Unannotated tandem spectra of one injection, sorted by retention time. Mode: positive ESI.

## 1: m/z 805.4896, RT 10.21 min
<mzs>415.174 471.237 527.301 528.308 416.178 563.225 581.245 529.310 619.286 472.236 582.252 564.230 149.065 638.295 620.280 415.252 675.349 731.412 637.306 267.123 324.201 273.213</mzs>
<intensities>1.000 0.632 0.588 0.303 0.234 0.234 0.209 0.192 0.173 0.158 0.123 0.121 0.120 0.099 0.093 0.086 0.085 0.082 0.074 0.069 0.068 0.065</intensities>

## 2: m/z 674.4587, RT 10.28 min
<mzs>674.461 391.284 294.136 421.252 477.318 335.222 672.441 295.136 336.217 312.151 156.098 201.098 254.113 207.164 478.325 182.086 379.331 202.126 284.810 350.199 308.187 562.358</mzs>
<intensities>1.000 0.461 0.416 0.228 0.225 0.220 0.215 0.195 0.166 0.153 0.151 0.121 0.120 0.118 0.116 0.115 0.115 0.113 0.112 0.108 0.107 0.107</intensities>

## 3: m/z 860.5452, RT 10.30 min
<mzs>860.552 415.172 858.538 315.307 527.307 688.473 229.147 471.241 235.159 800.526 190.902 262.172 581.230 186.129 821.619 208.014 279.198 429.285 739.498 245.111 528.289 200.129</mzs>
<intensities>1.000 0.130 0.100 0.083 0.083 0.079 0.078 0.078 0.076 0.075 0.073 0.072 0.072 0.071 0.070 0.069 0.069 0.069 0.069 0.068 0.068 0.067</intensities>

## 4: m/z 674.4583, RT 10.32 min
<mzs>674.458 293.174 294.132 194.131 421.259 250.143 296.136 208.147 672.455 151.083 293.226 477.322 457.306 266.137 324.985 253.098 614.428 253.123 371.172 226.190 254.117 322.214</mzs>
<intensities>1.000 0.532 0.508 0.415 0.267 0.234 0.223 0.194 0.180 0.178 0.162 0.162 0.157 0.155 0.155 0.152 0.152 0.150 0.150 0.148 0.148 0.148</intensities>

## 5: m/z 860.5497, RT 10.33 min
<mzs>860.550 856.722 856.569 812.070 202.156 213.013 570.313 358.175 698.440 694.490 519.358 740.488 341.204 415.166 593.409 277.007 319.113 324.111 392.180 442.316 531.436 799.539</mzs>
<intensities>1.000 0.139 0.133 0.127 0.123 0.123 0.123 0.119 0.119 0.117 0.115 0.113 0.111 0.111 0.111 0.107 0.107 0.105 0.103 0.103 0.103 0.103</intensities>

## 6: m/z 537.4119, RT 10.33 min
<mzs>537.412 282.280 255.161 318.785 535.399 535.326 426.803 203.150 477.252 245.808 364.212 157.130 371.158 491.333 186.070 415.802 188.109 156.148 217.850 284.279 283.269 280.858</mzs>
<intensities>1.000 0.258 0.202 0.174 0.161 0.142 0.140 0.128 0.112 0.111 0.111 0.109 0.109 0.109 0.107 0.107 0.102 0.100 0.100 0.100 0.098 0.096</intensities>

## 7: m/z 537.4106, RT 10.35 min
<mzs>537.411 255.158 282.279 381.808 535.390 336.801 197.118 165.016 319.244 442.817 125.065 299.306 309.132 281.295 113.075 233.182 363.788 298.881 535.467 534.403 106.074 318.794</mzs>
<intensities>1.000 0.357 0.285 0.254 0.219 0.215 0.151 0.145 0.145 0.145 0.143 0.143 0.138 0.136 0.134 0.134 0.130 0.128 0.126 0.124 0.122 0.122</intensities>

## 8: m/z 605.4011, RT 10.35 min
<mzs>605.400 322.164 603.409 323.167 434.290 602.443 237.239 546.407 304.980 246.238 321.130 289.201 244.138 248.223 603.338 184.077 433.352 156.078 349.222 325.221 336.265 280.236</mzs>
<intensities>1.000 0.454 0.399 0.389 0.291 0.247 0.234 0.226 0.207 0.193 0.193 0.188 0.185 0.182 0.182 0.179 0.179 0.177 0.177 0.174 0.174 0.168</intensities>

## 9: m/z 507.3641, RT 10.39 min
<mzs>507.362 505.341 393.239 395.242 215.106 279.002 504.282 317.145 212.995 203.005 125.094 359.214 133.099 184.900 332.195 407.281 441.296 397.258 346.245 139.060 471.364 379.796</mzs>
<intensities>1.000 0.320 0.165 0.162 0.110 0.107 0.102 0.098 0.096 0.094 0.093 0.093 0.090 0.090 0.087 0.087 0.087 0.085 0.084 0.079 0.078 0.076</intensities>

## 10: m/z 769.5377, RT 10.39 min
<mzs>769.533 421.252 334.163 767.524 318.229 306.177 263.135 305.154 163.053 477.311 600.429 352.174 127.156 316.158 352.244 489.075 517.325 276.931 521.366 714.513 289.204 159.085</mzs>
<intensities>1.000 0.495 0.407 0.233 0.216 0.206 0.191 0.186 0.184 0.181 0.179 0.177 0.172 0.164 0.162 0.162 0.159 0.157 0.157 0.157 0.154 0.152</intensities>

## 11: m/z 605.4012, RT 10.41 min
<mzs>605.400 602.435 603.440 490.306 225.080 545.381 207.066 547.394 308.148 378.203 433.257 493.283 227.093 435.269 489.344 251.089 133.069 309.148 209.092 335.281 199.093 602.519</mzs>
<intensities>1.000 0.804 0.506 0.391 0.229 0.168 0.164 0.158 0.122 0.121 0.119 0.115 0.111 0.104 0.099 0.094 0.091 0.089 0.088 0.080 0.078 0.078</intensities>

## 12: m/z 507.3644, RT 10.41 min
<mzs>507.360 505.323 395.307 447.340 263.138 147.052 215.025 227.246 95.093 352.356 107.051 395.245 396.236 460.457 393.221 466.345 505.203 385.188 394.233 343.226 393.274 276.035</mzs>
<intensities>1.000 0.220 0.171 0.164 0.145 0.143 0.136 0.136 0.134 0.132 0.123 0.123 0.123 0.121 0.119 0.119 0.117 0.114 0.110 0.108 0.108 0.106</intensities>

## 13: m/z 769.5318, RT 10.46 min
<mzs>769.530 486.351 318.224 184.078 603.443 477.314 602.434 597.408 766.531 422.256 82.955 317.170 379.216 101.080 232.166 372.187 423.256 191.015 394.175 446.252 471.290 295.170</mzs>
<intensities>1.000 0.221 0.196 0.193 0.182 0.170 0.164 0.163 0.147 0.136 0.125 0.120 0.118 0.113 0.113 0.113 0.111 0.108 0.106 0.104 0.104 0.102</intensities>

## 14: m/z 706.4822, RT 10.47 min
<mzs>706.481 646.463 173.131 246.148 663.442 595.371 624.479 242.108 551.329 647.471 242.847 156.098 285.813 179.925 211.061 421.259 515.753 534.338 537.253 549.397 645.431 421.218</mzs>
<intensities>1.000 0.534 0.190 0.144 0.140 0.129 0.129 0.126 0.126 0.126 0.123 0.117 0.112 0.105 0.102 0.100 0.097 0.097 0.097 0.097 0.097 0.094</intensities>

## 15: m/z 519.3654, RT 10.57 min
<mzs>519.362 517.383 407.242 516.348 516.359 189.165 87.056 296.912 190.902 471.416 111.120 349.199 477.460 303.147 324.372 408.243 516.065 121.107 195.108 463.291 517.436 280.103</mzs>
<intensities>1.000 0.270 0.253 0.236 0.235 0.151 0.149 0.145 0.129 0.127 0.114 0.108 0.108 0.102 0.102 0.102 0.102 0.101 0.101 0.099 0.099 0.095</intensities>

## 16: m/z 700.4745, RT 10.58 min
<mzs>700.476 698.451 320.152 340.268 322.938 675.428 645.474 585.382 698.948 250.084 338.167 464.313 271.906 274.152 471.341 258.164 261.085 647.505 161.162 516.277 681.004 292.166</mzs>
<intensities>1.000 0.185 0.156 0.154 0.150 0.134 0.132 0.128 0.128 0.125 0.125 0.123 0.121 0.117 0.117 0.115 0.115 0.115 0.113 0.111 0.111 0.109</intensities>

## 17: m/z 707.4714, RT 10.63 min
<mzs>707.471 646.466 705.457 647.466 595.349 247.210 575.403 207.067 248.099 99.088 555.373 316.120 596.339 246.152 422.223 345.173 604.618 664.454 264.155 356.158 607.402 390.269</mzs>
<intensities>1.000 0.455 0.255 0.238 0.224 0.162 0.158 0.142 0.142 0.132 0.132 0.130 0.122 0.118 0.118 0.116 0.116 0.116 0.114 0.114 0.114 0.112</intensities>

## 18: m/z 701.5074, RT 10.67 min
<mzs>701.507 698.946 589.389 591.379 287.183 336.218 387.232 215.142 625.466 437.320 505.338 657.127 376.181 265.105 177.018 313.193 117.098 531.276 641.496 157.135 287.685 200.952</mzs>
<intensities>1.000 0.161 0.154 0.154 0.152 0.140 0.140 0.137 0.137 0.135 0.135 0.135 0.133 0.131 0.129 0.127 0.125 0.123 0.118 0.114 0.114 0.112</intensities>

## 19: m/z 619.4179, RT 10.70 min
<mzs>619.415 507.287 617.448 617.394 508.310 282.320 293.204 416.099 508.350 571.017 504.329 219.108 385.179 367.192 573.551 211.097 463.312 586.429 268.994 481.348 450.291 158.967</mzs>
<intensities>1.000 0.147 0.146 0.141 0.130 0.122 0.098 0.095 0.094 0.091 0.087 0.086 0.084 0.082 0.082 0.078 0.078 0.078 0.075 0.075 0.074 0.071</intensities>

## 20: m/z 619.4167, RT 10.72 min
<mzs>619.416 561.414 505.351 264.963 233.185 337.162 560.417 184.892 573.358 617.438 507.295 616.544 326.779 254.282 258.947 157.130 407.241 538.452 577.379 291.223 133.000 316.908</mzs>
<intensities>1.000 0.154 0.140 0.131 0.125 0.123 0.123 0.120 0.118 0.118 0.116 0.115 0.111 0.107 0.104 0.102 0.102 0.100 0.100 0.098 0.097 0.097</intensities>

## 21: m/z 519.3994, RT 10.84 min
<mzs>519.397 517.376 517.324 407.280 365.278 355.153 516.317 222.044 90.992 390.220 278.104 460.440 190.905 355.239 149.027 216.923 235.213 361.187 367.222 443.813 463.191 289.015</mzs>
<intensities>1.000 0.245 0.174 0.162 0.152 0.138 0.123 0.117 0.115 0.115 0.107 0.107 0.105 0.105 0.103 0.103 0.101 0.099 0.099 0.097 0.097 0.095</intensities>

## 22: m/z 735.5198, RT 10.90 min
<mzs>733.489 349.195 97.082 186.127 229.153 244.156 258.164 307.242 187.131 192.146 381.732 200.127 570.327 184.077 409.217 107.970 477.339 644.540 117.100 380.250 405.258 544.370</mzs>
<intensities>1.000 0.891 0.736 0.709 0.646 0.636 0.636 0.627 0.618 0.609 0.609 0.600 0.591 0.582 0.545 0.527 0.509 0.509 0.500 0.500 0.491 0.491</intensities>

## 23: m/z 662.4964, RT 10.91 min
<mzs>662.497 550.372 551.359 438.241 604.448 109.109 548.346 492.336 260.136 95.097 261.201 582.852 354.184 317.164 380.215 606.522 551.660 552.351 603.422 214.993 429.101 224.059</mzs>
<intensities>1.000 0.235 0.175 0.115 0.107 0.102 0.097 0.088 0.084 0.081 0.080 0.080 0.079 0.078 0.076 0.076 0.072 0.072 0.072 0.071 0.071 0.070</intensities>

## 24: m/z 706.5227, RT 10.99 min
<mzs>706.520 703.514 702.508 594.397 595.406 704.510 263.148 464.269 184.890 590.378 306.143 704.468 704.965 483.283 438.271 418.265 482.283 205.050 375.190 626.919 646.369 265.174</mzs>
<intensities>1.000 0.279 0.276 0.263 0.262 0.224 0.192 0.187 0.180 0.175 0.159 0.159 0.159 0.152 0.147 0.140 0.128 0.125 0.121 0.120 0.118 0.116</intensities>

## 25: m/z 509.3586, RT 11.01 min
<mzs>509.359 397.235 398.239 371.164 471.805 285.108 336.807 286.117 226.908 305.335 504.476 256.283 463.239 507.329 90.983 450.991 231.237 341.208 101.080 284.823 451.375 282.273</mzs>
<intensities>1.000 0.427 0.128 0.092 0.076 0.075 0.075 0.070 0.069 0.068 0.068 0.067 0.067 0.066 0.065 0.064 0.062 0.060 0.059 0.059 0.059 0.058</intensities>

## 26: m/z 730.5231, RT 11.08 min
<mzs>730.525 728.511 727.466 685.428 727.989 604.407 235.098 297.100 623.380 275.122 158.970 378.357 527.389 617.403 406.247 48.993 181.093 511.143 117.098 184.133 257.114 483.080</mzs>
<intensities>1.000 0.253 0.185 0.152 0.148 0.136 0.133 0.132 0.127 0.126 0.117 0.109 0.105 0.104 0.102 0.099 0.096 0.095 0.093 0.093 0.093 0.093</intensities>

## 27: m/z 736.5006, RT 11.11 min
<mzs>733.484 736.501 734.510 237.080 675.482 733.982 195.122 239.092 464.253 517.529 150.843 413.224 693.065 333.141 200.123 695.653 240.093 733.529 61.965 87.054 369.229 215.071</mzs>
<intensities>1.000 0.910 0.874 0.494 0.393 0.292 0.202 0.194 0.194 0.194 0.191 0.191 0.188 0.183 0.180 0.180 0.177 0.177 0.174 0.174 0.171 0.169</intensities>

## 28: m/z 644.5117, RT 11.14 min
<mzs>644.512 406.228 286.145 588.555 490.350 304.160 378.238 640.914 462.281 192.138 245.131 211.063 475.295 190.125 417.161 322.194 408.245 134.986 268.138 174.100 536.475 642.440</mzs>
<intensities>1.000 0.239 0.230 0.180 0.178 0.170 0.169 0.165 0.159 0.147 0.147 0.146 0.146 0.144 0.144 0.134 0.130 0.126 0.126 0.123 0.123 0.121</intensities>

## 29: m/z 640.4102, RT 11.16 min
<mzs>211.059 165.064 321.187 133.094 417.238 255.264 155.188 267.061 359.738 287.139 354.199 471.093 354.977 306.816 200.130 383.109 207.098 229.081 517.371 357.153 453.321 570.451</mzs>
<intensities>1.000 0.729 0.729 0.696 0.685 0.674 0.652 0.642 0.642 0.620 0.620 0.620 0.576 0.565 0.543 0.543 0.533 0.533 0.533 0.522 0.522 0.522</intensities>

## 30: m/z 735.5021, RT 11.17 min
<mzs>735.503 733.492 239.094 237.078 732.528 193.091 257.105 221.081 255.085 673.454 209.085 675.484 731.534 733.990 563.353 676.487 482.893 247.173 165.102 492.322 491.303 193.123</mzs>
<intensities>1.000 0.458 0.438 0.211 0.190 0.150 0.147 0.131 0.130 0.118 0.115 0.107 0.103 0.097 0.086 0.084 0.083 0.078 0.076 0.070 0.068 0.067</intensities>

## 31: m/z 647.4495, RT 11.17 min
<mzs>647.450 350.160 463.287 644.515 304.159 645.458 435.280 286.147 645.493 322.165 434.293 546.422 190.906 574.407 416.280 587.556 332.152 378.230 405.787 151.078 205.107 194.917</mzs>
<intensities>1.000 0.161 0.130 0.111 0.109 0.098 0.096 0.090 0.090 0.083 0.078 0.072 0.071 0.071 0.068 0.068 0.066 0.066 0.066 0.063 0.062 0.059</intensities>

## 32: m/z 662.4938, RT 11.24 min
<mzs>662.495 550.372 420.309 551.374 496.262 308.179 603.406 120.962 216.157 295.225 371.164 87.058 658.482 420.236 660.489 380.963 309.167 438.233 477.329 107.974 274.920 355.258</mzs>
<intensities>1.000 0.221 0.167 0.088 0.067 0.060 0.049 0.049 0.049 0.048 0.047 0.047 0.046 0.043 0.043 0.042 0.041 0.041 0.040 0.040 0.040 0.040</intensities>

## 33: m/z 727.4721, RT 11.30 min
<mzs>294.134 685.437 727.464 453.146 687.451 498.208 514.769 177.121 309.129 686.443 725.509 203.118 369.069 528.992 145.094 200.124 203.138 218.925 400.832 424.261 583.207 386.742</mzs>
<intensities>1.000 0.830 0.517 0.422 0.398 0.365 0.336 0.327 0.318 0.299 0.294 0.284 0.284 0.284 0.280 0.280 0.275 0.275 0.275 0.275 0.270 0.265</intensities>

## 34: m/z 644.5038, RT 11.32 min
<mzs>213.078 644.495 195.067 193.051 535.324 211.061 536.326 253.080 214.082 229.069 455.344 153.056 304.141 338.949 477.304 642.484 258.988 223.073 429.096 249.146 326.197 95.038</mzs>
<intensities>1.000 0.524 0.451 0.430 0.419 0.405 0.405 0.356 0.342 0.303 0.296 0.278 0.250 0.246 0.246 0.246 0.243 0.236 0.236 0.229 0.229 0.225</intensities>

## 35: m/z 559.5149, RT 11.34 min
<mzs>559.520 515.310 557.444 129.064 557.478 96.068 223.109 95.093 261.152 104.029 285.273 556.454 309.133 516.367 185.902 489.331 336.137 485.381 390.136 503.277 198.919 457.273</mzs>
<intensities>1.000 0.206 0.175 0.173 0.168 0.146 0.146 0.135 0.135 0.133 0.130 0.130 0.126 0.124 0.119 0.115 0.111 0.108 0.104 0.104 0.102 0.100</intensities>

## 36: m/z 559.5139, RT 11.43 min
<mzs>559.514 158.969 557.435 556.459 316.823 179.113 211.212 275.118 273.215 190.164 60.925 148.938 223.029 330.854 413.191 335.216 517.302 557.318 375.246 557.374 557.479 184.900</mzs>
<intensities>1.000 0.322 0.230 0.214 0.163 0.146 0.146 0.141 0.137 0.135 0.130 0.126 0.126 0.126 0.126 0.124 0.124 0.121 0.119 0.119 0.119 0.115</intensities>

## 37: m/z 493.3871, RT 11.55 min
<mzs>381.260 493.387 269.138 382.264 223.160 183.067 491.283 131.168 135.014 215.130 252.236 335.224 463.192 342.277 417.032 90.985 380.095 271.142 431.332 343.190 184.895 369.234</mzs>
<intensities>1.000 0.929 0.370 0.231 0.104 0.102 0.097 0.096 0.096 0.096 0.088 0.086 0.084 0.082 0.077 0.069 0.069 0.067 0.067 0.066 0.064 0.064</intensities>

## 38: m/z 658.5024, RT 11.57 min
<mzs>658.502 656.486 544.362 546.379 545.365 225.077 432.237 547.376 655.485 549.328 601.447 197.081 417.304 434.257 433.272 544.575 473.396 273.207 548.398 447.759 285.122 370.392</mzs>
<intensities>1.000 0.651 0.361 0.302 0.187 0.159 0.131 0.107 0.106 0.094 0.077 0.068 0.064 0.064 0.058 0.055 0.054 0.051 0.050 0.049 0.048 0.048</intensities>

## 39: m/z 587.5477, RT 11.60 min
<mzs>587.548 346.294 115.083 89.067 211.099 393.102 87.984 167.922 519.276 116.079 216.927 268.825 179.103 375.185 517.452 294.942 161.135 370.954 123.949 283.892 398.242 295.147</mzs>
<intensities>1.000 0.152 0.133 0.129 0.129 0.127 0.123 0.121 0.120 0.116 0.114 0.114 0.112 0.112 0.112 0.110 0.108 0.108 0.106 0.104 0.104 0.102</intensities>

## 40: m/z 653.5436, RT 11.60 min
<mzs>264.123 262.108 265.132 280.123 432.234 544.366 258.116 216.932 225.078 98.072 130.135 246.117 189.053 190.074 263.114 150.097 234.112 192.141 367.223 148.982 175.076 283.135</mzs>
<intensities>1.000 0.690 0.574 0.485 0.451 0.405 0.298 0.288 0.251 0.233 0.215 0.215 0.206 0.203 0.203 0.199 0.199 0.187 0.187 0.184 0.184 0.184</intensities>

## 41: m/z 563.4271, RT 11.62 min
<mzs>563.422 561.327 330.845 283.283 226.953 310.316 451.306 80.960 561.412 515.340 560.411 560.479 251.201 282.280 309.325 515.447 311.315 252.871 329.220 493.394 250.260 284.809</mzs>
<intensities>1.000 0.809 0.338 0.305 0.298 0.298 0.292 0.246 0.240 0.212 0.212 0.212 0.206 0.206 0.206 0.203 0.200 0.191 0.182 0.182 0.178 0.178</intensities>

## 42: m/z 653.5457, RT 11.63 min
<mzs>264.124 282.132 236.129 225.080 544.361 546.377 545.362 432.239 190.126 241.045 226.149 399.246 202.126 87.069 286.187 150.097 297.279 504.360 124.082 469.115 266.821 371.111</mzs>
<intensities>1.000 0.578 0.430 0.302 0.299 0.285 0.265 0.262 0.251 0.242 0.239 0.211 0.205 0.202 0.197 0.191 0.188 0.182 0.179 0.179 0.177 0.174</intensities>

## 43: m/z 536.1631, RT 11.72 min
<mzs>299.060 282.281 149.050 281.054 341.020 167.063 240.095 344.976 158.967 300.067 415.031 484.294 283.033 415.116 150.048 301.131 413.272 198.919 216.926 266.998 344.143 447.774</mzs>
<intensities>1.000 0.468 0.356 0.350 0.211 0.180 0.176 0.172 0.168 0.145 0.141 0.137 0.129 0.127 0.125 0.121 0.121 0.119 0.117 0.117 0.117 0.115</intensities>

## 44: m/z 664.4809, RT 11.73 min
<mzs>664.483 662.482 661.462 225.076 226.078 607.391 601.551 662.389 661.586 343.152 349.229 279.128 254.069 642.788 662.583 437.214 431.759 227.090 295.136 359.214 388.295 103.046</mzs>
<intensities>1.000 0.659 0.521 0.441 0.335 0.238 0.218 0.206 0.201 0.195 0.195 0.183 0.178 0.175 0.175 0.172 0.169 0.163 0.163 0.163 0.163 0.160</intensities>

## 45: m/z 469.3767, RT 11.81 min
<mzs>469.382 109.113 287.176 155.121 329.208 176.069 184.902 81.081 371.168 199.082 310.251 201.109 136.011 213.029 285.081 212.244 466.525 242.845 425.328 291.018 409.220 162.997</mzs>
<intensities>1.000 0.697 0.629 0.485 0.485 0.470 0.470 0.462 0.462 0.432 0.432 0.409 0.402 0.379 0.371 0.364 0.364 0.356 0.348 0.326 0.326 0.318</intensities>

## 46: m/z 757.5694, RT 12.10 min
<mzs>757.566 216.924 185.136 106.975 226.953 341.215 475.153 668.545 349.256 648.078 87.054 163.002 267.201 183.072 349.824 359.030 700.996 552.342 602.499 422.947 530.795 551.315</mzs>
<intensities>1.000 0.190 0.174 0.164 0.164 0.162 0.157 0.157 0.148 0.146 0.143 0.143 0.143 0.134 0.129 0.129 0.129 0.127 0.127 0.124 0.124 0.124</intensities>

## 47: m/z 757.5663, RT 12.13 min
<mzs>757.566 515.379 121.001 645.437 173.156 646.435 242.296 258.157 226.955 87.052 300.053 288.943 388.088 200.123 219.018 262.944 372.106 203.141 430.261 638.034 223.060 227.953</mzs>
<intensities>1.000 0.161 0.134 0.116 0.112 0.109 0.106 0.106 0.104 0.102 0.102 0.099 0.097 0.096 0.096 0.096 0.096 0.094 0.094 0.094 0.092 0.092</intensities>

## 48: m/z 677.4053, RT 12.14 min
<mzs>677.404 675.486 235.021 607.394 455.157 218.913 495.239 406.286 402.046 438.281 208.964 374.234 436.394 617.466 269.124 353.805 404.953 276.848 423.186 443.138 445.254 593.490</mzs>
<intensities>1.000 0.229 0.194 0.186 0.173 0.168 0.168 0.162 0.160 0.157 0.154 0.154 0.154 0.154 0.152 0.149 0.146 0.144 0.144 0.138 0.138 0.138</intensities>

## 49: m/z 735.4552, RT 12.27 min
<mzs>735.450 127.157 226.955 605.411 681.061 87.052 131.032 235.181 158.977 261.179 301.958 592.234 311.223 426.942 215.795 227.961 278.190 396.828 589.494 303.141 132.996 141.166</mzs>
<intensities>1.000 0.198 0.193 0.167 0.167 0.153 0.150 0.146 0.141 0.141 0.134 0.134 0.131 0.129 0.126 0.126 0.124 0.124 0.124 0.122 0.119 0.119</intensities>

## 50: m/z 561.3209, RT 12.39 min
<mzs>559.516 559.377 561.326 559.456 310.313 377.216 558.423 158.968 135.004 374.907 540.677 117.076 559.332 336.975 235.091 256.954 371.156 427.170 556.839 220.956 515.319 215.126</mzs>
<intensities>1.000 0.698 0.500 0.207 0.205 0.191 0.187 0.152 0.147 0.145 0.143 0.138 0.138 0.131 0.129 0.129 0.129 0.129 0.129 0.127 0.127 0.124</intensities>

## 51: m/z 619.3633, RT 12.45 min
<mzs>619.361 158.968 616.576 617.408 255.233 168.080 453.064 235.106 171.106 256.960 577.745 267.056 162.999 167.041 479.224 140.967 299.193 254.285 314.780 549.270 594.400 287.044</mzs>
<intensities>1.000 0.352 0.308 0.287 0.243 0.235 0.202 0.197 0.194 0.188 0.182 0.173 0.167 0.161 0.161 0.158 0.158 0.155 0.155 0.155 0.155 0.152</intensities>

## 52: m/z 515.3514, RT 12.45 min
<mzs>515.349 470.309 381.804 283.255 318.988 176.073 256.263 371.159 329.020 205.014 343.822 158.962 194.112 457.390 513.348 281.294 282.211 383.184 282.138 288.136 97.105 172.041</mzs>
<intensities>1.000 0.196 0.164 0.150 0.132 0.130 0.124 0.124 0.122 0.120 0.120 0.118 0.116 0.116 0.116 0.114 0.114 0.114 0.112 0.112 0.110 0.108</intensities>

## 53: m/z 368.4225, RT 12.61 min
<mzs>368.421 324.323 85.114 139.120 245.107 249.257 80.956 123.122 173.083 184.176 197.098 184.892 260.140 301.121 319.183 325.322 93.084 241.192 366.384 116.962 327.274 192.876</mzs>
<intensities>1.000 0.174 0.064 0.063 0.061 0.060 0.058 0.054 0.053 0.053 0.053 0.052 0.047 0.045 0.045 0.044 0.042 0.042 0.042 0.041 0.041 0.039</intensities>

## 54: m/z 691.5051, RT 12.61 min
<mzs>691.505 689.492 577.366 689.436 226.957 435.305 216.923 218.920 231.073 497.244 230.988 242.110 434.240 272.141 337.811 645.299 213.093 618.502 153.055 354.889 357.121 446.727</mzs>
<intensities>1.000 0.543 0.168 0.148 0.105 0.081 0.069 0.065 0.064 0.062 0.059 0.058 0.057 0.056 0.056 0.055 0.054 0.054 0.053 0.053 0.053 0.053</intensities>

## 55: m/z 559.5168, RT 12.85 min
<mzs>559.518 354.899 365.139 328.052 328.859 209.039 277.001 551.277 90.990 372.898 91.989 216.924 240.918 363.261 351.179 389.139 460.360 557.488 294.935 296.070 322.813 465.033</mzs>
<intensities>1.000 0.165 0.148 0.134 0.126 0.122 0.120 0.120 0.117 0.117 0.109 0.109 0.105 0.105 0.103 0.103 0.103 0.103 0.101 0.101 0.101 0.101</intensities>

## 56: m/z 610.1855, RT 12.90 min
<mzs>355.073 239.097 356.072 299.061 281.054 357.067 400.984 415.035 221.088 240.097 149.051 418.990 167.058 285.014 222.088 373.081 267.006 359.027 286.014 300.067 401.987 147.073</mzs>
<intensities>1.000 0.632 0.613 0.572 0.281 0.254 0.249 0.248 0.246 0.229 0.221 0.204 0.182 0.163 0.141 0.139 0.128 0.127 0.126 0.112 0.112 0.111</intensities>

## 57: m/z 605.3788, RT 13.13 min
<mzs>537.394 603.402 538.392 539.390 489.554 475.325 319.237 282.309 365.146 603.508 243.024 385.196 540.404 513.966 557.398 566.966 80.056 602.630 355.068 489.378 537.785 311.124</mzs>
<intensities>1.000 0.521 0.306 0.132 0.112 0.106 0.097 0.094 0.094 0.084 0.082 0.082 0.082 0.076 0.076 0.074 0.072 0.071 0.068 0.066 0.066 0.062</intensities>

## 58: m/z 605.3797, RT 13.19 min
<mzs>537.393 538.395 200.950 539.390 603.401 320.157 588.984 369.205 252.895 394.749 131.118 200.985 365.130 380.718 266.927 538.137 495.004 573.843 158.974 540.385 116.915 404.912</mzs>
<intensities>1.000 0.486 0.124 0.090 0.071 0.070 0.068 0.066 0.065 0.065 0.064 0.064 0.060 0.060 0.059 0.058 0.057 0.057 0.056 0.053 0.052 0.052</intensities>

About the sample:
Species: Mus musculus
Instrument: maXis
Preparation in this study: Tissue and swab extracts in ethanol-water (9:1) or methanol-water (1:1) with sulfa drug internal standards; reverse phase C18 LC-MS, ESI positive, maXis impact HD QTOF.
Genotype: specific pathogen free
Sex: female
Method: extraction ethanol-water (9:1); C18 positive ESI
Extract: ethanol-water (9:1)
Health: healthy
Dataset: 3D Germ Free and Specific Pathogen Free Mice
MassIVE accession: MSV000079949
